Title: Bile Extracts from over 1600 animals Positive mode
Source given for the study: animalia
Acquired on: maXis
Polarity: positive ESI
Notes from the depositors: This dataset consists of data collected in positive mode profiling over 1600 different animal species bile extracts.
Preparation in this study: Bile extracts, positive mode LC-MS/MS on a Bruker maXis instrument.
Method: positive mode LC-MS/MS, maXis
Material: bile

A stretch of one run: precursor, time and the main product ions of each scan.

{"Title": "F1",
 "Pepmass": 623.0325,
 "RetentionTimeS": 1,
 "masses": [331.9531,393.9698,413.9758,415.9745,455.9865,475.9926,477.9905,540.0071,558.0175,623.0323],
 "heights": [15,29,17,17,23,26,44,100,36,95]}

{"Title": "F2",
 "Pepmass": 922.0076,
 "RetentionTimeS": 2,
 "masses": [238.9447,341.9417,455.3987,677.9949],
 "heights": [37,34,36,100]}

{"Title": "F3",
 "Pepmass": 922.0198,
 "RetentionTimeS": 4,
 "masses": [301.1445,922.0199],
 "heights": [9,100]}

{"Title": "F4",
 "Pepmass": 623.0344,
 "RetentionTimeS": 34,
 "masses": [331.9535,393.9690,413.9760,415.9739,455.9868,475.9905,477.9864,540.0048,558.0200,623.0322],
 "heights": [13,23,17,15,15,21,38,97,33,100]}

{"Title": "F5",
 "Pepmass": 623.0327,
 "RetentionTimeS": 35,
 "masses": [331.9523,393.9701,413.9767,415.9685,455.9877,475.9930,477.9892,540.0064,558.0170,623.0316],
 "heights": [14,24,14,13,21,24,40,100,29,89]}

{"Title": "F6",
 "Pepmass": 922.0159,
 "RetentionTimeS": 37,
 "masses": [133.9847,210.9300,301.0539,416.9221,462.3836,677.9876,774.1161,922.0062],
 "heights": [7,5,6,5,5,6,6,100]}

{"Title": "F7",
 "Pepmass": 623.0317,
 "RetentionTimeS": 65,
 "masses": [331.9506,393.9702,413.9745,415.9737,455.9871,475.9949,477.9905,540.0059,558.0201,623.0333],
 "heights": [13,23,17,15,22,27,41,100,36,89]}

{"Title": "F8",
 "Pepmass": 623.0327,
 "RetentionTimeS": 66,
 "masses": [393.9712,413.9730,415.9713,455.9845,475.9942,477.9872,540.0059,541.0074,558.0187,623.0327],
 "heights": [25,15,19,21,24,43,98,14,37,100]}

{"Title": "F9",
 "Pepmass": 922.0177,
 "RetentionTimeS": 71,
 "masses": [372.0974,643.9699,678.9633,690.1289],
 "heights": [54,100,54,51]}

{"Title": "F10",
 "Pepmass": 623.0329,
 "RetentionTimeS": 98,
 "masses": [393.9691,413.9782,415.9741,455.9858,475.9913,477.9889,540.0051,541.0067,558.0150,623.0315],
 "heights": [26,15,13,21,21,38,100,14,33,90]}

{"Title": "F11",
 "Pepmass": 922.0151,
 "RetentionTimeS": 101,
 "masses": [175.9933,301.1503,304.2817,643.9656,677.9781,707.9713,922.0206],
 "heights": [5,5,5,6,6,7,100]}

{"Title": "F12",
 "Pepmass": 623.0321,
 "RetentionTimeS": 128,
 "masses": [393.9736,413.9742,415.9746,455.9871,475.9941,477.9889,540.0068,541.0120,558.0175,623.0331],
 "heights": [25,14,15,27,28,40,100,12,38,98]}

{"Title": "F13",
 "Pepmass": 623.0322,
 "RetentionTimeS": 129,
 "masses": [331.9527,393.9690,413.9748,415.9736,455.9878,475.9934,477.9885,540.0070,558.0182,623.0327],
 "heights": [12,22,14,11,17,19,35,100,35,80]}

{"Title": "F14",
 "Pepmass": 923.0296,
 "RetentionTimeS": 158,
 "masses": [226.0331,301.0721,302.0742,303.0686,323.0702,507.0397,640.1129,644.0130,789.9677],
 "heights": [3,100,20,3,3,2,2,5,2]}

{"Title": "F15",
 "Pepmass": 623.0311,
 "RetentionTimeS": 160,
 "masses": [331.9543,393.9702,413.9764,415.9738,455.9860,475.9933,477.9878,540.0053,558.0162,623.0311],
 "heights": [13,25,15,15,23,23,40,100,35,91]}

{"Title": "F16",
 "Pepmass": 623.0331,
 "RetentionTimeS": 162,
 "masses": [393.9710,413.9789,415.9724,455.9870,475.9939,477.9888,540.0057,541.0030,558.0171,623.0321],
 "heights": [20,16,15,24,25,41,100,13,35,87]}

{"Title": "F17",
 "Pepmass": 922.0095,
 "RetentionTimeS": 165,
 "masses": [157.1070,301.0707,302.0649,399.1136,539.5718,922.0094],
 "heights": [5,52,6,6,6,100]}

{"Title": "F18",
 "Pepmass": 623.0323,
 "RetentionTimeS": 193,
 "masses": [331.9554,393.9721,413.9758,415.9752,455.9857,475.9940,477.9897,540.0057,558.0190,623.0319],
 "heights": [14,27,22,18,20,26,43,100,37,89]}

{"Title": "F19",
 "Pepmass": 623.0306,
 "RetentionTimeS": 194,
 "masses": [331.9527,393.9700,413.9754,415.9714,455.9863,475.9929,477.9875,540.0060,558.0156,623.0323],
 "heights": [15,23,17,16,20,21,44,100,34,90]}

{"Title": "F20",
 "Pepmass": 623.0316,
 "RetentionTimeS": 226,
 "masses": [393.9698,413.9760,415.9709,455.9903,475.9930,477.9870,540.0055,541.0056,558.0159,623.0328],
 "heights": [28,15,15,18,28,40,100,12,37,91]}

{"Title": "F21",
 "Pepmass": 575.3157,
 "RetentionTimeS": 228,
 "masses": [234.1510,450.2020,450.2978,451.1916,451.2252,451.2694,451.3060,452.3117,572.2197,575.3146],
 "heights": [3,3,32,4,3,5,5,3,4,100]}

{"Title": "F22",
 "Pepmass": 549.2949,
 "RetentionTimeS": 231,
 "masses": [148.0074,217.1506,333.2215,351.2352,424.2828,425.2261,425.2767,498.2282,532.2235,549.2976],
 "heights": [15,8,11,9,35,8,12,9,13,100]}

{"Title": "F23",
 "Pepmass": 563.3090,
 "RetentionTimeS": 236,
 "masses": [126.0251,208.0616,217.1438,437.3224,438.3007,439.3045,440.3082,498.2209,560.2589,563.3123],
 "heights": [2,2,2,2,34,10,2,2,3,100]}

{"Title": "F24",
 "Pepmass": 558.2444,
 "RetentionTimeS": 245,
 "masses": [148.0063,208.0679,209.1264,211.1512,335.2406,336.2449,460.2457,461.2586,540.2385,558.2463],
 "heights": [3,8,4,5,9,8,9,5,7,100]}

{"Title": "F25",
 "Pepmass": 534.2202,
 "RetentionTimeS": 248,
 "masses": [208.0649,250.0758,317.2230,335.2359,353.2469,460.2460,461.2503,478.2674,516.2106,534.2195],
 "heights": [14,11,13,49,17,28,13,12,24,100]}

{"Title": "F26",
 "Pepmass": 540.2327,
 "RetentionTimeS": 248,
 "masses": [125.9369,148.0095,149.0119,353.2385,412.2420,435.4513,504.2282,534.2233,535.2206,540.2343],
 "heights": [2,4,4,2,3,3,2,4,3,100]}

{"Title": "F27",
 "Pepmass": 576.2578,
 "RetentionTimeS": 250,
 "masses": [217.1570,399.1842,452.3057,453.3324,518.2490,522.2042,534.2188,536.2516,574.2399,576.2569],
 "heights": [2,2,6,2,3,2,3,2,4,100]}

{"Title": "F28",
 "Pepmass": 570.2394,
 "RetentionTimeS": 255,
 "masses": [178.0148,180.0126,473.3235,496.2500,514.2029,514.2668,532.1970,532.2724,550.2932,570.2427],
 "heights": [100,10,10,10,10,18,10,18,20,9]}

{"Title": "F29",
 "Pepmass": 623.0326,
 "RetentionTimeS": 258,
 "masses": [393.9705,413.9752,415.9713,455.9884,475.9935,477.9893,540.0059,541.0082,558.0165,623.0308],
 "heights": [23,14,15,19,22,38,100,12,37,95]}

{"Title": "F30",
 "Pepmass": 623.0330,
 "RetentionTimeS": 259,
 "masses": [393.9705,413.9754,415.9727,455.9872,475.9934,477.9899,540.0061,541.0077,558.0177,623.0328],
 "heights": [19,16,14,20,21,38,99,12,35,100]}
